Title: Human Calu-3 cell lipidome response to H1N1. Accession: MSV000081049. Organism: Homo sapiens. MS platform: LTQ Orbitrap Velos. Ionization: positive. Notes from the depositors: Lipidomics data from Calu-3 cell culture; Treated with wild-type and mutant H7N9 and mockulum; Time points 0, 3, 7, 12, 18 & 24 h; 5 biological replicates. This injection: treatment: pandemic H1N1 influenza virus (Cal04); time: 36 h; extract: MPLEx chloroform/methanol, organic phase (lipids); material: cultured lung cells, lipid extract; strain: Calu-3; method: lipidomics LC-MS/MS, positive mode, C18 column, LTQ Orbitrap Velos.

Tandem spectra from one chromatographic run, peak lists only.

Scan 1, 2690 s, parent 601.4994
172.0716/24
270.2498/73
271.2212/34
313.2081/496
314.2593/1000
315.2434/657
343.3291/27
527.4033/26
543.3058/35
564.6827/25
583.5287/82
584.4942/29
601.4952/154

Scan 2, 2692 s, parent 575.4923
93.0686/123
95.0843/550
97.0999/306
107.0841/152
109.0997/349
111.1152/139
121.0995/425
123.1152/257
135.1148/424
137.1306/147
139.1097/46
149.1302/190
151.1460/53
153.1254/48
163.1461/96
165.1615/43
219.2076/111
237.2179/149
247.2384/63
263.2316/34
265.2485/164
575.4947/1000

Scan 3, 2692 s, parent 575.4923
121.1038/89
135.1107/267
149.1498/126
151.0894/87
195.0149/71
219.1692/246
237.1452/874
238.1891/96
239.2471/222
245.2336/69
247.2579/141
263.1539/209
265.2102/1000
266.2733/157
293.2263/142
319.2273/266
321.2463/261
483.7124/63
501.4756/254
519.5566/87
557.4568/311
558.3997/103

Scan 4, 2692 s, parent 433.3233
91.1200/20
98.9829/1000
149.0212/275
208.9503/123
210.9472/162
246.0623/23
324.2083/20
427.1641/21

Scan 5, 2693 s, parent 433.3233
85.0968/98
98.9956/44
127.0637/262
141.0765/341
148.9601/165
208.8617/74
210.9382/134
273.9957/29
275.1273/616
284.9348/26
289.1924/710
293.1562/95
307.1752/77
318.9687/126
320.8547/1000
321.8511/41
322.8651/783
323.9350/39
415.3085/76
416.2495/49

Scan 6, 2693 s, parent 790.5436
184.0316/471
427.2833/171
454.8346/116
585.2433/110
590.1051/182
591.3663/711
592.2609/133
605.6760/919
607.5839/184
629.5450/124
639.9742/166
647.9842/130
649.5945/173
663.5792/133
703.8120/276
716.4747/151
729.5867/332
731.6057/616
747.6497/184
772.6365/1000
773.5116/176
781.9764/381

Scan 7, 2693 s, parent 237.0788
116.9665/851
134.9768/105
152.9870/24
195.0332/1000
237.0797/62

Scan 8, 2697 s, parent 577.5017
93.0688/28
95.0843/170
96.0874/42
97.0999/92
109.0997/132
110.1030/37
111.1152/37
121.0995/96
122.1029/36
123.1150/86
124.1185/30
135.1150/85
136.1183/35
137.1306/51
149.1300/45
237.2180/35
238.2213/38
239.2350/39
264.2361/29
265.2498/49
266.2523/39
577.5027/1000

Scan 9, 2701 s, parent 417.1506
91.0530/13
117.0082/7
133.0992/15
147.0182/14
147.1147/185
159.0181/8
159.0782/19
161.1302/21
165.0287/21
187.1091/6
189.1611/27
210.9880/11
215.0802/9
215.1396/52
223.0484/56
228.9990/250
241.0588/8
271.2021/14
279.1103/49
305.0293/51
361.0913/108
417.1529/1000

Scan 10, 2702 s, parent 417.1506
147.0580/24
159.0146/42
187.0632/30
189.1059/25
204.9682/27
215.0690/191
223.0348/139
228.9114/174
271.1516/61
279.0210/631
297.1520/27
305.0727/280
335.1416/458
357.2447/30
361.0687/1000
362.2165/27
399.3735/112
400.2451/31
408.4259/23

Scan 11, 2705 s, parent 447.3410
83.0985/29
99.1057/50
141.0559/490
148.9777/52
167.1023/50
289.1328/467
307.1777/1000
429.4420/36

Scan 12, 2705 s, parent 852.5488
333.9089/158
391.1570/128
509.4294/176
554.7884/120
558.6215/142
612.2179/117
645.8386/183
667.5676/490
669.7347/316
674.6356/221
694.7063/251
696.5105/196
710.6846/286
718.7339/110
765.7367/112
767.5421/137
770.4958/259
792.6274/377
793.7240/1000
794.6379/122
834.2731/299
834.8834/971

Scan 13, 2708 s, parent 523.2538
107.0477/426
108.0430/25
117.0683/44
121.0631/23
131.0475/48
131.0837/160
133.0629/42
141.0677/22
144.0550/29
145.0627/40
147.0784/29
159.0185/217
159.0780/1000
215.0799/104

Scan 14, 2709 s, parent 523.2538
131.0785/85
140.9964/33
144.0850/31
145.0778/24
158.9957/1000
215.0467/499
253.0538/384
271.0875/37
463.4638/23
465.3633/30
467.2428/43
505.2087/185
506.2632/78

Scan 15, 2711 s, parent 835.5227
184.1060/49
431.3304/52
449.4145/81
467.3599/101
475.2928/55
505.4516/69
513.4086/63
535.8151/52
557.3636/61
561.8074/57
689.4597/103
722.3624/51
747.5629/57
748.5992/352
749.5825/136
765.4359/51
776.6544/342
791.8436/96
799.8145/80
816.4828/116
817.7633/548
835.5149/1000

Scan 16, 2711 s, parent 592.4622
104.1057/1000
124.9983/46
184.0707/230
229.1765/52
592.4609/339

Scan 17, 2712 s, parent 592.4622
229.0894/102
265.1541/36
279.3329/35
280.1949/229
313.3166/84
363.6823/42
364.3288/1000
420.4251/30
451.4035/594
488.4471/24
515.7571/39
532.3540/58
533.2117/84
534.4261/95
547.5298/34
556.5645/26
557.3439/37
561.1387/28
573.6460/127
574.4955/412
575.4006/311
583.9272/149

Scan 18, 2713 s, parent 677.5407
184.0708/1000
185.0743/285
186.0751/127

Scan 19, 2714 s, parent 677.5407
184.0637/1000
185.1114/379
186.1004/166
325.4011/22
481.2068/23
550.9182/21
599.7405/23
615.5996/29
617.5241/45
624.6977/28
650.7104/40
659.6612/298

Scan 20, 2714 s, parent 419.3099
100.8894/28
117.0683/91
120.9251/34
135.0783/58
147.1142/73
149.0213/1000
166.1082/41
213.1154/32
228.9982/65
231.0025/71
231.2897/38
314.7984/38
403.0455/35

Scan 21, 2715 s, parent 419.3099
127.0490/492
141.1289/30
149.0184/139
247.1285/25
261.1075/62
275.0862/1000
289.2659/28
293.0767/260
297.3070/33
321.2170/27
359.6956/20
363.1426/38
377.1364/28
387.3059/21
401.2599/214
402.2955/88

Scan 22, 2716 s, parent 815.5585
184.0779/1000
323.8821/198
378.1664/269
407.3157/334
420.4903/202
494.6778/180
555.2406/316
563.2715/308
573.5065/358
580.0002/233
585.2894/229
630.5835/497
641.3661/483
703.5432/366
756.6847/306
759.2772/368
771.4875/403
775.3195/192
777.9060/491
791.9148/218
794.3204/342
797.3853/662

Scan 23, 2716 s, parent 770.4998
184.0706/178
219.1708/9
334.1715/130
552.3348/318
770.4993/1000

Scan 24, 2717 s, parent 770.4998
334.1841/166
552.3781/1000

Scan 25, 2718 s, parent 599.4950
91.0531/217
93.0688/159
95.0844/425
97.1000/97
105.0685/196
107.0841/115
109.0999/234
117.0682/94
119.0840/275
121.0996/129
123.1152/116
131.0837/113
133.0992/172
145.0993/66
147.1150/99
171.1144/70
203.1766/229
239.2330/118
269.2224/65
313.2693/1000
367.2802/117
599.4931/362

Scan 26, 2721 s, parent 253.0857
90.9145/52
95.0843/139
98.0945/44
98.9829/48
108.9250/1000
109.0996/97
116.9664/669
121.0992/50
123.1146/71
126.9355/131
132.9608/226
137.0937/40
150.9540/139
150.9707/53
151.1086/38
168.9815/697
192.9999/58
195.0328/263
196.1670/80
211.0245/42
229.9206/156
235.1416/74

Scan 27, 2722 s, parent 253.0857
59.0701/267
123.0182/21
135.0307/41
137.1214/42
155.0705/26
165.0365/23
169.0240/54
175.1028/107
177.0121/110
192.9490/385
195.0067/1000
197.1001/78
207.1225/74
209.0498/38
210.9876/618
217.1682/138
225.2770/30
235.1412/708
236.0984/35

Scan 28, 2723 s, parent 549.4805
93.0687/59
95.0843/479
97.0998/183
107.0840/73
109.0997/343
111.1153/98
117.0082/55
121.0994/217
123.1151/203
135.1149/235
137.1304/111
149.1302/114
163.1458/34
211.2022/71
219.2075/70
237.2181/117
239.2331/72
247.2383/41
265.2489/66
341.2987/43
377.3900/39
549.4796/1000

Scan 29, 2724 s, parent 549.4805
123.1017/94
135.1273/82
149.1321/106
211.2191/209
219.1701/163
237.2854/504
239.2678/348
247.2852/78
265.2132/526
293.2506/148
313.3533/665
321.3204/83
341.3774/625
395.3629/101
475.5484/144
489.2755/117
491.5203/173
493.5771/87
519.2579/98
531.4235/1000
532.3969/280
540.7740/343

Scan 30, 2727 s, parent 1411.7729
388.1159/24
550.1652/53
696.2226/5
884.5939/107
885.5962/6
892.2767/7
1046.6433/84
1047.6415/5
1249.7109/6
1265.7120/7
1411.7709/1000

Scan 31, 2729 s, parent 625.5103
91.0530/554
93.0687/479
95.0843/1000
97.1000/312
105.0684/493
107.0841/363
109.0997/617
117.0683/282
119.0839/582
121.0995/535
123.1152/292
131.0838/408
133.0992/464
135.1149/402
145.0991/244
147.1147/235
149.1302/204
157.0988/165
159.1144/148
203.1765/285
339.2843/930
625.5090/664

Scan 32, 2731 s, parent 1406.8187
451.5016/292
552.1561/461
577.7776/327
580.0229/328
605.9685/308
622.1886/282
782.8782/314
917.5405/283
920.3743/428
1004.9523/431
1173.3123/1000
1177.0361/274
1268.2788/299
1287.3129/808
1306.6149/372
1309.4918/279
1310.3574/415
1321.9540/325
1326.7612/356
1346.5900/523
1348.7036/442
1378.2935/573

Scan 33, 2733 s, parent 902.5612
174.9046/37
184.0703/128
209.0431/33
277.7263/38
286.9860/1000
327.0693/37
337.7119/37
364.0213/38
367.0118/40
442.8506/37
612.1512/35
812.3977/41

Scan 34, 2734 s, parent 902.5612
286.9460/1000
437.2989/54
485.2447/87
581.0494/81
604.5244/51
639.7283/240
642.5057/92
647.2931/229
661.5087/92
697.6602/100
717.7968/88
741.6283/58
782.5624/104
813.9268/71
817.5792/370
830.5194/101
841.3656/60
842.5227/70
843.5862/62
870.6823/130
884.6174/238
885.6162/201

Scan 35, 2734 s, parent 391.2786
113.1354/285
135.1671/110
149.0495/579
151.1247/47
153.1649/62
167.0033/250
195.1186/61
233.7725/63
255.0136/35
256.8507/47
261.1697/464
265.1742/90
279.2063/1000
295.3666/132
302.0966/57
310.2114/72
319.1798/79
331.1800/190
335.2279/217
348.2254/217
349.2545/47
373.3175/130

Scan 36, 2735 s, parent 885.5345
143.9567/31
184.0705/1000
185.0737/86
185.1294/37
194.9994/43
227.2686/34
269.2210/56
283.0157/111
287.2311/52
313.2496/39
339.2849/97
369.2722/122
518.4481/34
596.9888/32
625.5081/329
639.8587/30
731.5358/46
734.8316/39
743.1825/33

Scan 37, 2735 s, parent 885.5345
184.1912/48
339.1863/40
343.2747/112
467.4767/46
547.4507/49
583.6514/40
601.5079/47
603.7032/46
623.5980/52
624.7362/47
625.6472/1000
626.4152/93
697.7295/63
723.6088/46
724.6951/74
731.6718/171
746.4995/76
800.5826/84
827.5167/50
849.7128/47
867.6044/192
876.2257/59

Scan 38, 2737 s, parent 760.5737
183.9506/1000
281.0178/39
504.1119/30
505.1973/42
520.4198/23
575.6179/50
619.6370/86
717.6586/118
718.5500/38
742.5587/281
743.6000/38
760.5806/42

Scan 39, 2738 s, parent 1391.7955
330.6831/246
388.0942/189
438.1998/236
538.5443/188
765.5222/481
795.5009/315
965.4886/573
983.3164/203
1008.1472/389
1130.7056/210
1132.4099/214
1143.5741/225
1144.7129/538
1220.1249/224
1305.0789/429
1308.6780/1000
1330.0813/205
1334.5831/211
1360.4176/306
1373.9120/268
1374.6240/220
1381.9758/274

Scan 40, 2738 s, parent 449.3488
91.0450/47
147.1324/44
149.0211/472
150.0248/340
151.0249/141
188.9949/53
230.1583/47
321.2699/50
372.3124/52
383.8561/57
449.3538/1000

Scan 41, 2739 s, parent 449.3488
85.1114/339
99.0819/197
141.0829/928
142.0791/848
143.1625/213
150.0198/39
167.1280/69
289.0493/245
290.1078/789
291.1602/780
294.1559/38
307.1976/226
308.1655/637
309.1563/1000
347.1425/49
389.0389/91
391.4834/63
393.1817/137
413.2170/42
431.3109/541
432.3340/99
440.2840/74

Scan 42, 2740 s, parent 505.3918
141.9253/124
178.0253/143
203.0830/112
216.8185/96
219.0617/167
251.0023/240
276.7985/153
301.0837/121
341.3622/150
386.3581/102
387.4257/112
411.2844/249
419.4293/110
428.2338/308
447.3033/95
460.3773/101
462.1193/150
463.2415/158
470.2400/103
487.3739/1000
488.3357/664
496.8047/346

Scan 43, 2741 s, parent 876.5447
315.3082/176
562.3920/143
580.1853/215
605.7385/180
632.4235/154
634.3060/235
657.4010/157
658.4807/162
748.4625/152
753.6847/237
780.4867/145
789.5293/347
791.6735/760
817.0967/594
817.7812/1000
818.3889/161
830.5927/378
838.4714/194
840.6573/144
850.5491/221
858.5366/280
859.5659/395

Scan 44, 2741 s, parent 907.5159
203.0497/22
265.0045/40
283.0150/1000
339.2847/74
625.5095/109
647.4916/149
665.5016/23

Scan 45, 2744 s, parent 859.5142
124.9982/23
184.0704/1000
185.0740/118
265.0033/25
283.0145/728
284.0180/208
285.0194/173
514.4502/77
575.4899/30
576.4982/63
577.5023/132
599.4850/32
638.4412/83

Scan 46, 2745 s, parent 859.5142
184.1169/136
282.9818/1000
284.0573/549
285.0937/131
354.3353/79
479.2183/81
516.9784/130
535.6199/65
569.2360/88
576.3452/118
577.7129/238
586.3876/105
598.6884/188
599.6678/522
603.5371/72
697.6188/337
740.4016/80
772.6533/174
795.6079/67
800.6641/203
841.8346/279
842.6010/80

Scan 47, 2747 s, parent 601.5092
93.0687/151
95.0844/663
97.1000/212
107.0841/157
109.0998/441
111.1155/84
119.0838/71
121.0996/285
123.1152/241
133.0993/107
135.1149/239
137.1306/101
147.1148/63
149.1303/162
151.1457/67
161.1301/85
163.1458/111
175.1458/70
247.2388/86
263.2331/140
265.2488/204
601.5107/1000

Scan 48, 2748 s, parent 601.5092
135.0513/176
149.1057/162
163.1636/181
203.2537/109
263.3049/740
265.3213/1000
277.1693/112
303.3384/136
313.3437/259
314.3820/398
315.2204/157
319.2634/617
321.2901/415
339.3557/173
345.3025/149
347.3786/134
499.4620/110
527.5277/536
541.3823/144
583.5323/260
591.8826/109
593.0383/117

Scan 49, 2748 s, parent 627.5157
91.0531/361
93.0686/299
95.0844/581
96.0876/201
97.0999/197
105.0685/267
107.0839/183
109.0998/339
110.1030/158
119.0839/296
120.0875/141
121.0996/300
122.1029/196
123.1153/141
131.0835/206
133.0995/328
135.1149/219
339.2845/355
340.2878/775
341.2908/405
450.9720/264
627.5176/1000

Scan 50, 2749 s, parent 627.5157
159.0419/23
161.1185/32
202.2070/27
203.2544/38
204.2108/59
221.1248/21
260.2956/44
265.1150/25
269.2935/80
270.3124/61
288.3249/29
322.1874/44
339.2961/605
340.2610/1000
341.2863/717
345.3744/21
435.2894/26
509.3707/22
585.0891/109
591.1971/25
609.4726/56
610.3062/45

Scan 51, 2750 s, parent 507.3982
225.0756/57
241.1576/40
253.0865/59
334.2670/50
353.3156/69
385.0386/47
395.1476/46
414.8176/44
431.5164/57
433.4745/51
447.4534/91
448.3192/74
449.4644/48
451.0632/89
463.4338/40
466.3469/41
471.3694/40
477.4303/67
489.4709/1000
490.2799/83
498.2733/43
499.0230/39

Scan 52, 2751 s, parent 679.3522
133.0839/37
184.0705/1000
185.0739/257
186.0745/207
187.0783/59
309.2744/75

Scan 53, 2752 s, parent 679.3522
184.0471/758
185.0476/242
255.2880/79
285.8455/110
309.2851/260
310.0167/121
311.3284/128
350.2663/137
443.5345/145
476.5035/151
482.4678/89
490.6623/176
506.1881/149
512.2468/88
535.4449/132
602.8260/96
621.4299/111
635.4357/118
647.5331/177
660.4490/658
661.3378/401
662.4778/1000

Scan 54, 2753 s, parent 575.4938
93.0687/113
95.0843/568
97.0999/222
107.0841/101
109.0997/340
111.0792/40
111.1155/111
121.0994/319
123.1151/214
135.1149/324
137.1305/120
139.1093/48
149.1305/136
151.1460/64
163.1455/77
177.1606/36
219.2073/59
237.2175/124
239.2327/41
247.2386/57
265.2487/116
575.4943/1000

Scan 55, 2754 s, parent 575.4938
121.0874/84
135.1172/229
137.1213/88
149.0767/178
151.1100/85
163.1172/117
219.2058/203
237.1990/796
239.2086/145
247.2850/226
263.2061/248
265.1981/1000
266.2864/93
293.1892/146
313.3515/391
319.2465/199
321.3546/441
339.2888/645
501.4784/438
519.5496/129
557.4544/158
558.3208/92

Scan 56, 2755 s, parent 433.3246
98.9830/1000
100.9866/21
149.0212/165
208.9501/226
210.9469/322
212.9449/39
320.9150/62
322.9115/37

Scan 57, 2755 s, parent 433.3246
127.1280/53
141.1295/141
148.9644/126
208.9238/73
210.8627/123
275.0899/256
289.1468/151
293.2077/30
307.2586/31
318.8916/142
319.8860/22
320.9514/1000
322.0421/74
322.8777/865
323.8691/71
389.3285/23
415.2652/58
416.3499/74

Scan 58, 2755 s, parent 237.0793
116.9664/1000
134.9767/110
152.9870/31
195.0331/973
237.0798/50

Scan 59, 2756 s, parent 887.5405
99.0797/47
116.9662/46
129.0924/49
133.0328/51
184.0705/1000
185.0743/66
225.1651/50
399.3093/55
627.0458/59
627.5118/141
667.4896/60
756.1647/55
859.0092/62

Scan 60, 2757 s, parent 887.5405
339.3560/76
344.3951/37
370.2416/65
411.2336/47
516.5966/51
545.3334/73
567.2831/38
583.4661/44
605.3068/79
625.4312/287
626.6596/407
627.6542/1000
631.8373/39
786.8917/69
802.6139/47
805.6204/50
828.4719/48
835.9150/39
836.5663/43
869.6355/120
870.5240/80
879.2996/54
